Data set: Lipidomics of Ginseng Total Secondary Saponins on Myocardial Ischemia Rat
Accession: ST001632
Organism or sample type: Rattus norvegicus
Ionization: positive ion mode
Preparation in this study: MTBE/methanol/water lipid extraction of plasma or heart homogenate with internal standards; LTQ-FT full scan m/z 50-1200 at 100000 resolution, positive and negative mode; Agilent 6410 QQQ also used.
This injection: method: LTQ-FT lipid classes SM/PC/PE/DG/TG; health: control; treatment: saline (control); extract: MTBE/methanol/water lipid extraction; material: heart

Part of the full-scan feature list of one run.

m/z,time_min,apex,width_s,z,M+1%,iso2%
852.551,11.90,6.4e4,5,1,55,-
830.568,11.92,1.6e6,6,1,52,14
415.284,11.92,4.5e4,6,-,-,-
689.558,11.95,2.3e4,4,-,-,-
812.522,11.95,2.0e4,4,-,-,-
830.489,11.95,1.5e4,5,-,-,-
788.543,11.96,1.6e5,4,-,-,-
730.538,11.96,1.1e5,5,1,45,-
896.540,11.96,9.9e4,4,1,43,-
856.584,11.98,2.8e4,4,-,-,-
780.553,11.99,5.2e5,6,1,46,12
788.522,12.03,3.8e5,5,1,39,-
756.553,12.03,3.2e5,7,1,49,10
832.585,12.03,1.4e5,5,-,-,-
828.550,12.04,4.7e4,6,-,-,-
806.568,12.06,2.9e6,6,1,49,14
403.284,12.06,8.4e4,5,2,38,-
782.568,12.10,3.8e6,4,1,47,11
768.553,12.11,6.2e4,5,-,-,-
804.551,12.11,4.9e4,4,-,-,-
782.495,12.13,1.8e4,4,-,-,-
744.553,12.16,9.4e4,6,1,45,-
703.574,12.20,9.3e5,6,1,40,8
764.543,12.20,4.7e4,4,-,-,-
832.584,12.22,4.4e5,5,1,56,-
740.522,12.22,4.3e5,5,1,42,-
706.538,12.22,1.3e5,5,-,-,-
729.589,12.25,1.0e5,4,-,-,-
764.522,12.27,2.5e5,7,1,46,-
732.553,12.27,1.4e5,5,1,37,-
904.591,12.28,1.8e5,5,1,45,-
810.591,12.28,7.1e4,8,-,-,-
782.568,12.30,4.4e6,5,1,47,12
790.537,12.34,7.6e4,4,-,-,-
808.584,12.36,5.3e5,14,1,49,-
758.568,12.37,3.1e6,6,1,46,9
784.584,12.41,2.7e6,7,1,46,12
766.558,12.43,3.9e5,15,1,40,9
740.521,12.43,2.7e5,4,1,48,-
784.619,12.44,1.6e4,4,-,-,-
